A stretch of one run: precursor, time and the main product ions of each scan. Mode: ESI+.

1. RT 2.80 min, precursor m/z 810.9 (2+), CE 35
665.9;14
666.5;19
680.1;100
681.1;20
722.7;27
727.8;8
736.4;94
737.2;95
788.2;32
793.6;18
994.5;6
1065.5;12
1066.5;5
1164.5;28
1165.6;21
1166.7;10
1221.6;13
1222.6;10

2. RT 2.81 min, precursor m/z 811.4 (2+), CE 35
666.1;12
680.1;52
681.0;15
722.7;16
727.6;4
736.6;100
737.5;13
738.1;5
787.8;7
788.5;13
793.4;7
994.6;4
1065.5;11
1066.6;4
1164.6;18
1165.6;12
1166.7;5
1221.7;6

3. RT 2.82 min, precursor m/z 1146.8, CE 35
665.5;5
1043.3;6
1101.4;100
1102.5;9

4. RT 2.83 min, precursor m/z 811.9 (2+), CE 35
666.1;15
680.1;48
681.1;9
722.7;15
727.5;5
736.7;100
737.6;23
788.2;12
789.1;7
793.3;4
794.0;4
1065.5;6
1066.6;4
1164.6;16
1165.5;10
1166.6;4
1221.6;7
1222.6;5

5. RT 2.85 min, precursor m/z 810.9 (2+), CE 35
666.1;24
680.1;100
681.1;15
722.7;30
727.8;8
736.3;82
737.1;89
788.1;25
789.3;7
793.3;10
794.1;7
994.5;6
1065.5;13
1066.6;8
1164.6;30
1165.6;18
1221.7;12
1222.7;10

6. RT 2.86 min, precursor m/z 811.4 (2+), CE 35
666.2;13
679.8;36
680.6;29
722.7;13
723.8;6
727.7;5
736.6;100
737.6;20
788.2;17
789.1;5
793.7;7
994.5;5
1065.5;8
1066.6;4
1164.6;16
1165.6;12
1221.6;8
1222.6;5

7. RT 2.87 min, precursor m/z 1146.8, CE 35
1101.4;100
1102.6;11

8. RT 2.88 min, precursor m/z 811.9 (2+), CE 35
666.1;14
679.8;29
680.6;31
722.6;13
727.7;9
736.6;100
737.5;16
738.2;4
788.1;19
789.1;4
793.1;8
994.5;4
1065.5;6
1066.6;5
1164.6;19
1165.6;10
1221.6;7
1222.6;5

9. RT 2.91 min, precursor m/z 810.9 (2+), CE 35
665.9;10
666.6;10
680.1;58
681.1;12
722.4;8
723.1;11
727.7;5
736.6;100
737.6;21
788.2;15
793.2;9
794.2;5
1065.5;11
1066.5;5
1164.6;20
1165.6;11
1221.6;10
1222.6;6

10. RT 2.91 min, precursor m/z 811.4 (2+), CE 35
666.2;30
667.2;7
680.2;100
681.1;16
722.4;15
723.1;13
736.4;84
737.1;97
738.1;9
787.9;13
788.6;17
793.7;12
994.4;7
1065.6;12
1164.6;32
1165.6;15
1166.6;8
1221.5;11

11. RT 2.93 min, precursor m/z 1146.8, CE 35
665.4;6
1043.4;10
1101.5;100
1102.5;13

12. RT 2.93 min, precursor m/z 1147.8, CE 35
1043.4;5
1100.9;7
1101.5;100
1102.6;61
1103.6;4

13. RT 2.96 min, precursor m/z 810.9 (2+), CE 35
665.8;10
666.6;11
680.1;76
681.1;16
722.6;19
727.9;11
736.6;100
737.6;23
788.2;16
789.2;5
793.1;6
794.1;6
1065.5;10
1066.6;6
1164.6;24
1165.6;13
1221.6;12
1222.6;7

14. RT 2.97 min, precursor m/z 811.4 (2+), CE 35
665.9;9
666.7;13
680.1;54
681.0;13
722.7;18
727.7;5
736.7;100
737.6;16
788.2;17
789.0;4
793.2;7
994.6;4
1065.5;9
1066.6;6
1164.6;19
1165.6;12
1221.6;11
1222.6;6

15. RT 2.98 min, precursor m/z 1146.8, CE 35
665.2;6
1043.5;5
1101.5;100
1102.6;11

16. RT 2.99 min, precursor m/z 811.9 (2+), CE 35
666.1;14
667.1;4
680.2;57
681.2;15
722.6;12
727.7;5
736.7;100
737.6;19
788.1;18
789.1;7
793.2;6
794.0;4
1065.5;8
1066.6;6
1164.6;18
1165.7;12
1221.6;8
1222.7;5

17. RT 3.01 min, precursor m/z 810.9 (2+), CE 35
665.9;16
666.6;11
680.1;100
681.1;18
722.8;21
727.7;7
736.4;76
737.1;90
738.2;11
787.8;11
788.6;17
793.7;9
1065.5;14
1066.5;8
1164.6;30
1165.7;15
1221.6;10
1222.7;6

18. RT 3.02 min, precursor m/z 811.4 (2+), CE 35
665.9;10
666.6;8
679.8;27
680.4;20
681.1;11
722.7;13
723.5;5
727.8;5
736.7;100
737.6;24
788.3;13
793.6;10
1065.4;7
1066.6;5
1164.6;17
1165.6;10
1221.6;8
1222.6;6

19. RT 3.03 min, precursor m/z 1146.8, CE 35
665.4;6
1043.7;4
1101.4;100
1102.6;14

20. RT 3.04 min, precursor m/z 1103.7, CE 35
485.3;10
486.3;8
607.5;8
632.5;8
647.3;19
648.6;11
665.3;100
666.4;36
667.3;5
745.4;10
891.7;10
892.5;10
893.4;9
1043.4;36
1044.6;27
1045.6;7
1083.7;28
1084.8;15

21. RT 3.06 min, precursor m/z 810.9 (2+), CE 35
666.1;21
667.0;6
679.9;36
680.6;36
681.6;6
722.7;10
727.7;8
736.6;100
737.5;20
738.1;8
788.2;16
793.2;8
1065.5;11
1164.7;23
1165.6;14
1166.6;7
1221.7;9
1222.7;6

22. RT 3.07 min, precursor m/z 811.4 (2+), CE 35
666.1;26
667.1;7
679.9;50
680.6;54
722.6;22
727.7;9
736.4;76
737.1;100
738.1;12
787.9;23
788.8;14
793.5;10
1065.5;14
1066.6;7
1164.6;30
1165.6;17
1166.7;7
1221.7;14

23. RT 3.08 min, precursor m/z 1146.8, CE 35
665.4;5
1043.6;5
1101.5;100
1102.7;9

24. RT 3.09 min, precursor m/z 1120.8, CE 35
649.2;9
665.3;23
666.3;55
667.3;8
835.6;12
859.6;8
893.1;16
894.0;6
1007.6;4
1010.1;4
1044.4;36
1045.3;7
1083.7;7
1084.7;29
1085.9;5
1094.9;8
1101.6;18
1102.5;100

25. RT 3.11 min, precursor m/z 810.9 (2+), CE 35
665.8;9
666.6;14
680.1;58
681.1;11
722.7;15
728.0;8
736.7;100
737.6;19
788.2;21
793.1;7
794.3;5
1065.5;8
1066.5;4
1164.6;18
1165.6;14
1166.6;5
1221.7;8
1222.6;7

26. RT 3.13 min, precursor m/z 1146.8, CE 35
665.4;6
1043.5;5
1101.4;100
1102.4;13

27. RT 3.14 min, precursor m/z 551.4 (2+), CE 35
210.2;5
324.3;65
325.3;12
390.1;6
412.2;4
495.1;7
500.5;5
536.3;7
632.3;6
720.2;4
778.3;100
779.4;41
780.4;4
859.4;6
874.3;9
988.6;14
989.7;12
990.5;5

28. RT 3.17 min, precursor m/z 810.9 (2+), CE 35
665.8;9
666.5;12
680.1;63
681.1;16
722.4;9
723.1;11
727.8;5
736.6;100
737.5;12
738.1;5
788.2;17
793.2;11
994.6;6
1065.5;9
1164.6;21
1165.7;11
1221.6;8
1222.7;6

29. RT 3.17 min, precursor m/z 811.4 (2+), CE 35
666.1;30
667.1;10
679.9;69
680.6;59
722.6;28
727.7;12
736.4;100
737.0;100
738.0;13
787.8;17
788.6;23
793.3;14
1065.6;14
1066.6;10
1164.6;31
1165.7;22
1166.6;9
1221.6;17

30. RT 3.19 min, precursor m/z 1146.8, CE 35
1043.5;6
1083.6;3
1101.5;100
1102.5;12

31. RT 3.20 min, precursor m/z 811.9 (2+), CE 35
665.8;6
666.5;5
667.1;5
680.1;47
681.1;13
722.4;13
723.2;9
727.9;7
736.6;100
737.7;27
788.2;16
794.0;5
1065.5;8
1066.7;6
1164.6;12
1165.5;11
1166.7;5
1221.6;6

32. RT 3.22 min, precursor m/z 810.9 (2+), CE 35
665.9;14
666.6;9
680.1;68
681.1;17
722.7;21
723.8;6
727.9;9
736.6;100
737.5;22
788.2;14
793.1;5
793.7;6
994.6;7
1065.7;7
1164.6;20
1165.6;13
1221.7;9
1222.7;5

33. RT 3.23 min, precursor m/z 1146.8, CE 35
665.4;5
1043.3;4
1101.5;100
1102.6;15

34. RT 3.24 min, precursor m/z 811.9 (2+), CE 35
665.8;7
666.6;8
680.1;56
681.1;10
722.6;15
723.5;5
727.6;5
736.6;100
737.6;20
788.0;10
788.7;13
793.2;9
994.5;5
1065.6;10
1164.6;15
1165.5;12
1221.5;8
1222.6;5

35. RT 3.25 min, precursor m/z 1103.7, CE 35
339.3;11
485.4;17
486.4;7
607.4;10
608.4;7
647.4;18
648.4;9
665.4;100
666.3;33
667.3;8
746.4;6
834.2;6
892.4;10
893.4;6
1043.5;34
1044.5;23
1083.6;19
1084.7;12

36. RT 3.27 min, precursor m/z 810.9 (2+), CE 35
666.1;28
679.9;58
680.5;46
681.5;7
722.7;24
728.2;9
736.5;100
737.1;78
738.2;7
787.9;12
788.6;16
793.2;10
994.5;8
1065.5;13
1164.6;27
1165.6;17
1221.6;13
1222.7;10

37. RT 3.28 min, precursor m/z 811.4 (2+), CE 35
665.8;14
666.7;19
679.9;50
680.6;56
681.6;9
722.7;24
736.4;100
737.1;99
738.0;10
787.9;15
788.6;17
793.3;11
1065.6;16
1164.6;31
1165.6;20
1166.6;7
1221.6;16
1222.6;9

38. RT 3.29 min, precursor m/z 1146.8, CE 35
1101.5;100
1102.5;15

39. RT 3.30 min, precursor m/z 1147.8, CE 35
666.4;3
1044.0;4
1101.4;100
1102.5;51

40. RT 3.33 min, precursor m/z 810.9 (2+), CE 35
666.0;19
680.1;61
681.1;14
722.7;20
727.9;10
736.7;100
737.6;20
788.0;12
788.8;9
793.4;10
994.5;5
1065.6;9
1066.6;5
1164.6;16
1165.6;11
1166.7;4
1221.7;9
1222.6;7

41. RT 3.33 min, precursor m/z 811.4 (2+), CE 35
665.9;9
666.6;10
680.1;47
681.2;12
722.7;11
723.3;4
728.2;4
736.7;100
737.6;24
788.1;16
789.0;4
793.2;5
994.5;5
1065.6;9
1164.6;16
1165.5;12
1221.7;9
1222.7;5

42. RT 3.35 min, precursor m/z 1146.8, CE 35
892.3;4
1043.4;6
1083.7;3
1101.5;100
1102.5;11

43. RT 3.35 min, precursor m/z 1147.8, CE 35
1101.0;9
1101.6;100
1102.5;46
1103.5;3

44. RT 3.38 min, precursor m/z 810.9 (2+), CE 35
666.2;27
667.1;10
680.1;79
681.2;13
722.7;21
727.8;11
736.4;81
737.1;100
787.8;13
788.6;12
793.2;8
1065.5;16
1066.6;9
1164.6;27
1165.6;17
1166.6;6
1221.7;10
1222.6;8

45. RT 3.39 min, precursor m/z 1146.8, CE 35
665.4;5
1043.6;5
1101.4;100
1102.5;20

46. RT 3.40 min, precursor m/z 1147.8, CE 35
665.4;3
1101.5;100
1102.5;47

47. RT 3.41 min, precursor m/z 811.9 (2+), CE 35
666.1;21
679.8;53
680.5;44
722.6;23
727.8;12
736.4;88
737.2;100
787.9;17
788.5;14
793.3;12
994.5;8
1065.5;15
1066.6;7
1164.6;21
1165.6;18
1166.6;7
1221.6;13
1222.7;9

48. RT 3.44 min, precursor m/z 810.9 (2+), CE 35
665.8;11
666.5;8
679.8;37
680.6;36
681.6;4
722.6;19
727.7;4
736.6;100
737.6;20
788.1;14
789.0;5
793.3;8
1065.5;7
1066.6;4
1164.5;18
1165.6;11
1221.7;8
1222.7;5

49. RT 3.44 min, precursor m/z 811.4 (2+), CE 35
666.1;16
667.1;4
679.9;30
680.5;31
722.6;16
736.7;100
737.6;24
787.9;9
788.6;12
793.2;4
994.5;4
1065.5;8
1066.6;5
1164.6;16
1165.6;12
1166.6;6
1221.6;7
1222.7;4

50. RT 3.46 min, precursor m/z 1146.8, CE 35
665.4;4
1084.1;3
1101.5;100
1102.6;14

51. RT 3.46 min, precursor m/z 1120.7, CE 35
456.3;3
607.7;5
665.5;59
666.3;36
745.3;4
818.8;4
860.7;6
892.3;15
893.4;19
933.3;3
1044.2;41
1045.3;4
1084.6;29
1086.0;3
1089.6;3
1101.4;30
1102.6;100
1103.4;10

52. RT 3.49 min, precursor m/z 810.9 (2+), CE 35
666.1;28
680.1;100
681.2;15
722.5;27
727.7;12
736.5;98
737.1;73
738.0;10
788.1;26
788.9;9
793.1;12
794.0;7
994.5;7
1065.5;13
1164.6;28
1165.6;14
1221.5;11
1222.6;11

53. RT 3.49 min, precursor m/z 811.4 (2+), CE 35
308.3;4
666.1;10
666.8;6
680.1;51
681.0;8
722.7;13
727.6;4
736.6;100
737.6;21
788.0;7
788.6;10
793.6;11
994.5;5
1065.5;9
1164.6;18
1165.6;10
1221.6;7
1222.7;4

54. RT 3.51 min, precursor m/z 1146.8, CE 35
665.5;5
1043.7;12
1101.5;100
1102.5;14

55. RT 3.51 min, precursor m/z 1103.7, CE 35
485.5;17
486.4;9
536.4;5
607.4;10
619.4;5
647.4;28
648.4;9
665.4;100
666.4;36
667.4;10
834.4;6
892.4;9
893.3;5
1043.5;26
1044.6;19
1045.5;5
1083.7;17
1084.7;7

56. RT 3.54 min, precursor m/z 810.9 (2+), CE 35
666.1;26
671.7;6
680.1;94
680.9;19
722.5;8
723.1;11
727.6;8
736.4;84
737.2;100
788.2;23
793.3;10
794.2;5
994.5;7
1065.6;14
1164.5;28
1165.6;19
1221.6;13
1222.6;8

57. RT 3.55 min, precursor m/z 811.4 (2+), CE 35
666.1;13
679.9;37
680.6;33
681.6;5
722.7;17
727.7;5
736.6;100
737.6;19
788.1;14
789.0;4
793.5;8
994.5;5
1065.6;8
1066.6;4
1164.5;18
1165.5;12
1221.6;8
1222.6;5

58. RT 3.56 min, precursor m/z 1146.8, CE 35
1043.5;4
1101.5;100
1102.7;21

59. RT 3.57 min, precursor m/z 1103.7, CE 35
485.3;21
486.3;13
504.2;7
607.4;15
608.5;7
632.4;10
647.4;19
648.4;7
665.4;100
666.3;35
667.3;10
834.3;13
892.4;11
1043.4;29
1044.4;17
1045.6;7
1083.6;14
1084.6;17

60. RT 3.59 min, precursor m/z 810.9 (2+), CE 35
666.0;22
667.0;8
680.1;100
681.1;15
722.7;17
727.6;6
736.4;85
737.1;92
738.1;8
788.2;25
793.7;12
994.5;8
1065.6;12
1066.6;8
1164.6;24
1165.7;18
1221.7;10
1222.6;8

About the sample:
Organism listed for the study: Solanum melongena
Acquired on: LTQ-FT (Thermo Fisher Scientific)
Sample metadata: cultivar: Senryounigou; tissue: flesh of fruit; organism: Solanum melongena
Project: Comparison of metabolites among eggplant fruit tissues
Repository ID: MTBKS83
